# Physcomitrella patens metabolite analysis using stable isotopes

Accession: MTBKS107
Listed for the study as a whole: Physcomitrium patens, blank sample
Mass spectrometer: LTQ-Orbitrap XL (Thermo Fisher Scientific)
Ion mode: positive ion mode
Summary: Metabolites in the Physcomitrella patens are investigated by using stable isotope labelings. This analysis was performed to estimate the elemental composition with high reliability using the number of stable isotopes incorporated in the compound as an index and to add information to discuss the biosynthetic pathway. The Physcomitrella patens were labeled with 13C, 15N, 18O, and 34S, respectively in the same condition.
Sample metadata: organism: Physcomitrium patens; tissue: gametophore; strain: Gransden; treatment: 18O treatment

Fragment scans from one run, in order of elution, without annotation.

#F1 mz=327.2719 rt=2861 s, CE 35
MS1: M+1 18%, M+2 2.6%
109.004=175 125.050=119 129.009=451 141.101=154 143.120=445 151.037=112 155.049=264 165.091=138 169.029=124 183.041=106 199.112=303 213.076=958 227.140=564 230.746=134 249.160=1011 281.158=317 291.345=513 299.256=164 308.678=950 309.340=10000

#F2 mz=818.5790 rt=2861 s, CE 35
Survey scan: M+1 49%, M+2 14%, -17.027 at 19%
270.913=1324 292.887=2343 321.295=1263 335.238=4636 337.405=1603 373.306=1373 384.379=2642 426.353=1426 433.382=1522 470.908=1836 481.151=2805 486.449=1389 497.236=1207 535.494=1428 561.186=1311 599.571=1471 609.019=2588 621.675=4287 622.303=1337 639.492=10000 648.218=5190 656.612=2301 668.966=2035 677.152=6675 688.582=1636 716.687=2151 717.555=4839 718.717=2542 733.919=5239 751.792=3062 769.415=1315 780.915=4570 782.211=1913 791.402=3293 800.065=9277 800.911=4736

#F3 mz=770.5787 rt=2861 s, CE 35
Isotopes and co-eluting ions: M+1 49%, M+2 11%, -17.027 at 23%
273.071=1037 275.218=810 347.801=1321 359.314=677 373.033=749 428.659=2510 449.049=829 462.234=721 465.284=676 485.860=1356 494.410=759 517.434=643 528.181=889 550.256=969 553.412=596 561.507=2241 573.691=1219 574.336=8149 583.414=1366 591.415=1733 592.091=1895 628.537=2290 659.483=778 661.101=558 669.973=2476 685.486=1528 699.826=1482 703.696=1570 711.041=994 713.391=966 722.430=1278 727.157=2252 736.479=1378 740.786=845 744.312=1021 753.402=10000

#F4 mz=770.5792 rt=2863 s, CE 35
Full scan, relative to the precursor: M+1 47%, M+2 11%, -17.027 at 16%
311.294=1772 337.223=2043 351.050=323 369.458=291 394.183=277 409.484=617 421.444=392 425.400=354 465.455=274 491.171=789 497.460=274 499.435=302 513.276=353 523.442=639 571.594=357 573.501=8257 590.335=1348 591.399=10000 625.956=274 636.724=734 638.706=332 658.500=353 663.126=371 668.383=464 672.928=286 677.092=507 685.356=349 690.307=370 720.778=1003 721.549=1102 726.683=261 735.163=991 738.444=454 751.334=413 752.642=2891 753.297=611

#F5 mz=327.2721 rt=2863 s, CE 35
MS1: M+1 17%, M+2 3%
97.071=192 129.086=525 131.005=136 143.139=405 155.069=296 169.191=308 184.994=128 197.152=180 199.051=292 213.142=663 227.126=546 240.879=146 249.193=971 281.210=310 291.237=353 309.211=10000

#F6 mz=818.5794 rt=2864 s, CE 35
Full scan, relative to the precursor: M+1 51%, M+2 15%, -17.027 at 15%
261.190=619 287.257=1711 303.075=880 309.351=812 335.235=7275 337.330=1439 361.661=1155 432.454=998 447.428=662 505.253=847 522.224=914 524.250=711 561.016=1367 579.122=667 598.697=733 621.264=1722 639.497=10000 648.178=1155 654.184=605 655.814=671 656.713=2637 677.467=1241 718.743=980 720.187=2188 731.135=633 747.633=1155 751.238=674 769.376=1094 781.020=901 782.160=3369 783.705=1420 786.282=718 787.482=1025 799.536=4399 800.594=4912 801.287=640

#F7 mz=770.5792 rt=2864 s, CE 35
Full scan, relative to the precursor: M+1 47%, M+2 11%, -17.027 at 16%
291.144=1478 338.093=1924 445.130=1005 449.057=954 467.447=2334 489.356=1932 508.205=1787 515.266=1392 517.434=1847 540.962=1353 546.506=1449 547.479=1808 573.435=3704 574.613=10000 576.655=3127 591.722=7871 592.521=5610 597.036=1136 599.029=3921 603.484=1354 624.539=1064 639.678=932 641.241=1617 648.456=1247 650.347=1152 651.315=1498 653.250=1403 699.044=1786 706.792=2896 711.526=1910 713.698=1432 716.713=1875 721.463=1097 729.525=2869 744.696=963 753.266=3733

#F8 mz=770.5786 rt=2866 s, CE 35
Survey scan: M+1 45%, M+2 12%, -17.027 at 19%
311.357=2451 337.282=3188 349.307=635 369.436=461 463.331=490 479.380=613 481.541=747 517.489=607 523.358=471 539.566=469 564.641=423 566.777=616 573.453=10000 578.870=490 590.719=2037 591.467=5625 611.304=1118 614.776=418 629.400=521 658.984=660 663.780=1169 667.483=703 678.378=406 683.562=651 689.574=447 690.655=464 703.202=519 713.061=469 716.971=2257 717.742=464 726.517=562 727.416=514 734.564=893 735.193=962 752.076=4397 752.823=1727

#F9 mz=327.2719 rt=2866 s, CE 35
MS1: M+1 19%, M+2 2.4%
95.124=136 141.039=129 143.036=359 155.118=266 157.069=204 169.194=184 183.077=127 199.249=147 213.171=562 221.204=137 227.171=536 249.260=817 267.172=130 281.244=258 291.341=429 298.987=106 309.200=10000

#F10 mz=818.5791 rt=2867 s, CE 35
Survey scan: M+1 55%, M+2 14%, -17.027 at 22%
310.841=575 335.306=3215 358.164=990 361.277=3115 392.446=528 419.064=634 445.143=514 455.276=508 507.298=622 519.218=1882 538.980=777 541.068=555 543.255=732 547.561=701 555.500=620 561.428=2007 565.096=727 621.686=928 633.181=502 639.372=10000 640.104=648 648.498=470 677.331=1349 702.576=573 717.947=999 719.563=588 721.352=489 723.884=1025 724.535=594 769.195=1943 775.418=589 780.648=673 783.370=1510 798.534=908 799.425=1057 800.694=2404

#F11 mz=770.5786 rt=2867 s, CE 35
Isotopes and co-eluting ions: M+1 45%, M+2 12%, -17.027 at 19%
282.990=1719 337.395=4087 338.251=1814 373.369=1632 420.930=1118 459.355=1049 471.690=1426 475.659=1497 480.929=576 515.601=2217 519.457=3970 523.590=1077 525.312=812 529.155=991 543.531=681 555.392=2935 574.427=10000 590.837=2839 592.279=3328 596.629=1605 623.504=1436 630.337=2520 641.408=844 644.483=1240 658.722=1547 659.343=870 661.393=526 697.369=4185 704.472=3550 709.570=1097 712.381=1149 719.202=524 721.330=2554 736.223=1749 753.337=9814 754.063=5522

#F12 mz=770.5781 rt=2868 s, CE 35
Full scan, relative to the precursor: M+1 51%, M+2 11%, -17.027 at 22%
311.228=2235 337.348=4321 339.410=263 573.436=10000 590.125=729 591.357=9785 734.705=423 735.425=602 751.248=514 752.642=399 753.550=220

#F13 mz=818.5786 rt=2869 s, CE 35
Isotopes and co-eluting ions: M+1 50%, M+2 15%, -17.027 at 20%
281.253=1241 335.346=10000 346.127=2103 378.252=1521 437.318=2319 443.392=2983 505.354=1331 507.411=1428 523.403=3115 561.466=2329 601.610=2258 606.469=2468 619.140=4541 621.673=8589 636.310=1592 638.727=3652 639.679=5361 657.047=2007 677.564=4211 687.300=1148 689.449=1667 717.588=1543 718.618=1769 720.294=1278 724.197=3521 732.417=1244 739.964=2495 741.545=2009 759.013=3115 762.344=3765 781.885=3323 783.117=1750 786.935=1154 798.441=1641 801.354=1727 802.223=1692

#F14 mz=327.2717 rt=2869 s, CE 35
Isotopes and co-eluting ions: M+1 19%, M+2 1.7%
95.133=114 109.097=120 123.142=106 129.013=431 131.159=170 141.146=142 143.125=281 155.181=280 157.121=190 169.070=157 171.131=181 197.245=172 199.237=250 213.076=665 227.141=631 249.255=930 281.298=407 291.256=409 309.190=10000

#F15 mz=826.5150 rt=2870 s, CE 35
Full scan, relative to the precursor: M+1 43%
313.095=1440 336.193=381 373.145=1122 467.315=10000 497.487=403 519.745=1531 520.671=2686 521.408=3115 522.423=399 523.328=681 531.391=371 547.278=744 593.286=923 602.030=402 604.808=428 611.299=4546 628.620=1274 645.719=1050 662.789=508 663.511=2676 664.647=3306 685.550=1249 697.500=379 733.360=500 740.915=647 742.673=718 743.918=621 753.737=820 759.682=628 773.576=1429 783.801=454 788.410=649 790.868=1443 806.639=580 807.633=770 808.360=418

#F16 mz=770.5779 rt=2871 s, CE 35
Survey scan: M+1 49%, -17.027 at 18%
311.237=2125 337.240=3660 339.341=217 499.411=159 573.443=8096 589.787=234 591.292=10000 717.331=159 735.235=897 751.327=293 752.102=125 752.750=135 753.503=199

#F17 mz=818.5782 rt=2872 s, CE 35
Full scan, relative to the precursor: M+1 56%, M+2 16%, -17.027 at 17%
287.234=386 335.332=1064 361.210=2428 377.299=620 399.416=476 409.755=708 443.107=421 461.844=397 500.959=458 509.533=1819 526.006=858 543.461=648 547.618=674 550.533=366 561.312=804 562.358=600 563.418=568 621.483=903 637.200=493 639.440=10000 642.542=513 659.608=634 677.413=2014 678.226=545 713.703=418 745.636=779 747.642=918 758.627=683 766.096=532 769.589=370 781.582=601 783.359=1432 786.780=397 798.392=572 799.631=732 800.505=1924

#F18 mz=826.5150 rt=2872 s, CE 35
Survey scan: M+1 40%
369.071=865 373.211=647 410.177=558 467.380=10000 496.026=867 503.398=369 519.190=701 520.326=1193 521.276=1483 527.367=474 547.219=939 559.338=515 575.194=619 609.495=500 611.439=2742 614.247=670 627.608=516 629.348=720 630.018=561 647.070=523 663.584=3284 664.464=2225 685.724=534 706.633=386 726.952=338 734.386=373 768.448=478 772.342=487 777.380=579 780.273=601 783.662=368 790.515=1461 791.223=728 796.159=487 807.566=785 808.548=590

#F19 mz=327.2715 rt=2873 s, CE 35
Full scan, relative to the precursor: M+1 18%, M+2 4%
111.137=194 115.011=113 123.162=161 129.059=529 137.097=151 141.148=154 143.093=235 155.036=295 157.047=180 169.187=190 171.176=256 185.166=249 199.012=195 212.948=599 225.101=125 227.118=571 239.233=233 249.248=752 267.183=126 281.193=358 291.242=300 309.151=10000

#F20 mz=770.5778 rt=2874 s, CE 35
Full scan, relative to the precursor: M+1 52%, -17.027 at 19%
309.339=137 311.201=2366 337.267=3511 339.411=238 481.453=122 507.556=158 555.594=118 573.432=10000 589.462=177 590.632=1270 591.468=8550 717.260=147 733.491=137 734.758=277 735.475=638 750.429=149 751.558=150 752.283=158 752.937=216 753.542=152

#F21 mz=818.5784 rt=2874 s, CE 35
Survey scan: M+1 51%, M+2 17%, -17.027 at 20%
335.093=5303 344.177=1586 361.316=1567 392.880=934 397.325=678 469.178=897 475.475=1118 480.304=1060 487.385=685 501.290=1041 513.394=735 519.430=779 547.534=1821 555.491=2737 557.713=721 579.483=803 589.311=804 621.082=2810 621.794=861 626.413=926 633.148=1267 639.363=10000 643.497=1152 677.481=2018 712.793=2074 713.832=786 732.370=1726 756.059=681 759.408=709 773.468=1234 781.120=709 782.790=2505 787.457=993 798.477=1442 799.515=1409 800.501=1260

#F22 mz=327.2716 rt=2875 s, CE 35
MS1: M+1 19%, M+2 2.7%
96.959=118 111.106=327 129.127=452 141.125=218 143.124=464 155.041=261 157.097=214 169.166=180 171.002=112 173.154=116 183.215=149 197.087=106 199.183=199 211.005=125 213.195=667 221.132=126 227.241=474 249.202=876 281.288=323 291.196=470 309.190=10000

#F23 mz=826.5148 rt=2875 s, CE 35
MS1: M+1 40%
313.294=1528 352.226=464 373.237=1283 441.427=543 452.362=458 467.415=10000 514.515=577 519.382=1659 520.624=4714 521.480=2759 522.265=1689 534.387=575 544.384=774 546.337=1816 547.322=2279 549.322=516 591.206=508 608.985=814 611.467=2847 627.534=789 629.035=1226 639.333=656 663.535=1594 664.435=3208 676.897=781 685.587=622 687.030=643 693.674=478 757.420=535 772.390=762 789.951=1558 790.794=1213 795.410=494 806.850=529 807.800=550 808.545=1753

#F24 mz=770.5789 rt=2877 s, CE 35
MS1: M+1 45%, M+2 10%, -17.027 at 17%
309.241=125 311.360=2219 337.233=3696 339.352=399 465.275=105 493.256=118 507.261=110 573.450=10000 590.635=1675 591.400=8726 721.862=107 733.218=195 734.239=145 735.342=933 750.576=238 751.400=177 752.115=194 753.117=305

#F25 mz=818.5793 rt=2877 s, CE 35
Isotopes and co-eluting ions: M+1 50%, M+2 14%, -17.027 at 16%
243.239=951 263.311=659 287.126=558 335.165=1957 354.333=1059 481.295=658 485.107=885 487.502=475 488.336=412 507.456=988 531.608=486 536.487=432 546.985=790 575.832=775 579.605=559 621.115=762 621.806=1217 625.639=652 639.390=10000 640.617=848 651.825=824 661.485=504 677.443=1583 709.338=502 731.541=898 735.019=651 736.883=1088 759.950=848 765.143=2649 772.146=1000 780.486=719 782.480=1626 783.302=943 798.396=434 800.541=4465 801.508=539

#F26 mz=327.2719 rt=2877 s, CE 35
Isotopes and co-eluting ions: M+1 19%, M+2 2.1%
111.124=144 123.150=152 129.089=410 137.083=126 141.103=107 143.106=386 155.061=325 157.164=163 165.066=127 173.100=116 182.992=170 197.086=136 212.999=648 227.051=435 230.889=126 241.187=164 249.308=873 266.929=125 281.123=381 291.207=341 299.202=149 309.207=10000

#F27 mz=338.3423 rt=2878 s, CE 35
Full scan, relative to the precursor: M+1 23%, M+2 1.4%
123.129=225 139.089=187 149.065=576 153.065=190 165.188=121 179.151=127 181.181=201 195.100=229 198.181=533 205.263=227 209.102=256 219.220=245 240.161=661 254.313=541 264.318=124 265.165=104 268.312=559 279.270=214 282.292=472 296.219=236 303.283=6558 310.138=200 319.777=120 321.296=10000 329.716=131

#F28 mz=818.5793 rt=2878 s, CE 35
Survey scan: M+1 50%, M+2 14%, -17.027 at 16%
364.386=957 382.655=1081 386.141=2443 423.316=988 441.447=1288 449.528=1516 505.204=1068 514.121=997 523.912=1785 537.181=1532 542.238=947 547.639=1720 551.174=1177 553.269=1316 558.447=2212 566.764=1097 615.833=1981 622.856=1229 639.379=2686 640.444=10000 646.291=1121 647.523=1283 649.471=2800 665.216=2769 690.481=1381 693.545=1146 719.349=940 731.811=4070 733.473=970 757.589=3586 759.577=1743 766.774=1611 784.138=5591 799.144=1860 800.537=1082 801.704=1887

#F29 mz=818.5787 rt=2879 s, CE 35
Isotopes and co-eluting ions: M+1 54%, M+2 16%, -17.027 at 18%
243.194=205 261.324=114 285.312=207 287.236=278 335.205=3560 337.287=239 359.363=207 361.233=884 363.362=203 461.065=114 487.545=100 497.268=342 501.460=221 529.496=331 547.379=497 621.452=1714 639.481=10000 747.342=109 765.454=138 782.641=168 783.336=727 797.562=234 798.884=271 800.018=226 800.993=403

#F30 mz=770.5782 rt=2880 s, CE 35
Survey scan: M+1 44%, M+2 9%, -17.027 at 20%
311.124=1316 317.355=321 333.150=702 337.289=3403 409.475=562 435.758=335 444.806=315 467.320=346 477.163=403 481.216=451 499.180=820 501.479=700 523.326=415 546.254=477 571.599=322 573.531=8921 581.216=403 591.510=10000 600.602=1016 602.743=2378 613.441=409 629.487=541 659.039=775 666.659=293 672.550=340 685.289=356 686.072=764 692.854=330 720.928=365 724.987=515 734.248=615 735.452=947 739.308=735 752.246=1116 753.016=1919 760.753=342

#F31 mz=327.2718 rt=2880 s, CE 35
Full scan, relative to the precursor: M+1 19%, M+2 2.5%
97.097=180 123.021=135 124.883=149 129.010=462 143.005=336 147.018=102 155.138=235 157.171=133 169.128=244 171.027=106 199.134=160 211.116=154 227.086=535 241.158=117 249.077=864 267.203=200 281.159=316 291.244=450 309.212=10000

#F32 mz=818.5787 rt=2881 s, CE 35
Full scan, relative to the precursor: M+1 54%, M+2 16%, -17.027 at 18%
244.204=1075 335.321=2673 340.354=3162 355.985=945 369.227=1555 371.381=2189 445.799=1732 461.089=1337 507.359=2515 509.731=894 519.279=1438 524.244=1200 532.504=1354 547.523=1450 551.547=1044 562.433=4644 563.565=3767 614.927=946 622.420=4841 640.040=9478 640.818=2058 647.531=2502 656.950=1788 673.582=1047 678.223=1483 693.332=2693 705.687=1481 765.944=3064 775.567=4138 783.473=1147 784.341=6411 787.566=4204 799.726=5586 800.939=5684 801.687=8096 802.450=10000

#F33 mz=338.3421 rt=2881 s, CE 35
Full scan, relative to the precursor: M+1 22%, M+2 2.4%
114.081=192 121.141=276 125.123=193 128.113=146 135.106=457 139.054=157 153.156=123 163.152=419 167.169=152 170.186=569 179.229=114 181.120=118 184.142=331 191.222=303 192.987=155 198.043=369 205.206=176 209.092=148 223.178=105 226.280=641 237.199=183 240.219=500 246.304=138 254.164=491 268.285=601 282.302=403 296.205=323 303.341=5894 310.092=145 321.165=10000

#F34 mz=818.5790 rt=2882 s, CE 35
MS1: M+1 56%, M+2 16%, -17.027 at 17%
261.285=130 267.247=141 269.272=166 287.260=274 333.247=144 335.263=3074 337.337=385 359.346=178 361.320=1299 487.271=111 497.350=220 523.406=116 529.499=217 547.545=529 555.490=108 621.400=1429 639.419=10000 765.402=142 782.509=240 783.252=687 798.574=170 799.551=322 800.627=302 801.413=232

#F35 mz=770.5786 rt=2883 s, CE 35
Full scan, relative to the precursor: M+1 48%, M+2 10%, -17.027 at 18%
288.351=820 314.959=154 337.327=1854 381.108=354 417.184=268 463.713=228 482.388=207 497.674=249 499.236=156 515.264=246 519.592=468 537.040=720 552.277=224 573.437=10000 578.289=260 591.468=8364 611.432=334 629.222=266 631.201=213 655.215=311 661.043=350 672.249=648 678.670=186 685.676=399 686.644=323 690.710=540 707.353=186 708.631=191 711.053=416 721.372=202 725.049=329 734.448=325 742.550=693 751.728=1122 752.620=1952 753.256=609

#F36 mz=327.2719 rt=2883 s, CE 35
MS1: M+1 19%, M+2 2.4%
129.011=442 139.105=134 143.021=371 153.146=106 155.065=309 157.178=149 169.093=144 183.053=178 197.128=105 199.211=212 211.241=140 213.148=721 227.103=599 241.291=106 249.195=923 267.158=121 281.117=297 291.286=360 299.264=160 309.271=10000

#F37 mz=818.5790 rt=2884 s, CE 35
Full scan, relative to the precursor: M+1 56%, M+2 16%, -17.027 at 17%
293.213=1407 335.369=1752 336.350=1509 361.388=3950 394.984=1349 432.441=1198 451.405=1120 454.334=1107 471.296=1059 507.497=1176 523.332=1516 548.412=1252 556.382=1320 563.482=3506 601.461=1080 611.253=1120 621.599=1136 639.311=4343 640.388=3210 647.430=1000 657.181=2786 658.120=839 678.067=2211 705.120=2152 717.822=1719 733.295=1536 744.969=1711 752.055=2169 759.767=2153 763.682=1565 773.314=920 775.493=1023 783.601=3059 799.518=4299 801.211=10000 801.865=3418

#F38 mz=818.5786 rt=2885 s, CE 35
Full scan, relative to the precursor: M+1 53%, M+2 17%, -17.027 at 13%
243.144=207 261.295=106 269.266=120 287.124=337 333.348=102 335.282=3774 337.266=384 359.433=132 361.281=1135 363.218=139 457.236=103 497.319=367 513.258=118 527.413=205 529.439=236 541.491=122 547.537=547 555.400=134 565.540=122 621.478=1433 639.407=10000 765.485=229 780.998=102 782.330=250 783.354=1181 798.639=164 799.434=207 800.413=262 801.205=299 801.899=104

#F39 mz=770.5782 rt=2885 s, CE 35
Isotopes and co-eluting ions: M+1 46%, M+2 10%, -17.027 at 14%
283.115=432 311.158=3367 337.236=4065 365.245=720 372.741=745 423.264=818 425.158=627 435.490=678 453.203=520 465.307=645 466.711=851 479.296=1133 508.477=459 525.529=591 546.547=836 566.743=688 573.434=10000 591.423=7021 594.682=562 666.887=481 669.186=496 672.824=641 678.683=431 685.495=862 698.960=746 699.622=434 703.455=581 717.124=963 721.372=1083 726.643=430 733.503=473 735.155=1129 739.327=602 750.609=524 752.550=2322 753.874=438

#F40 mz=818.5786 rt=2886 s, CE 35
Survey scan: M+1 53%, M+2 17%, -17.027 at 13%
270.188=1761 275.289=1996 336.217=3120 353.257=1650 443.154=1334 462.106=1837 470.379=1078 473.374=1547 497.515=1895 524.466=1180 534.528=1593 535.314=1608 539.514=1481 543.394=2382 548.563=1445 563.485=3696 565.793=1875 583.467=1343 592.344=1696 640.743=10000 644.995=1315 648.391=1448 649.695=1239 657.088=1405 659.363=1927 685.842=1279 717.424=1111 724.993=1284 733.828=3806 759.578=2137 770.628=1912 782.036=2080 783.147=1995 788.579=1450 799.805=1613 801.645=5850
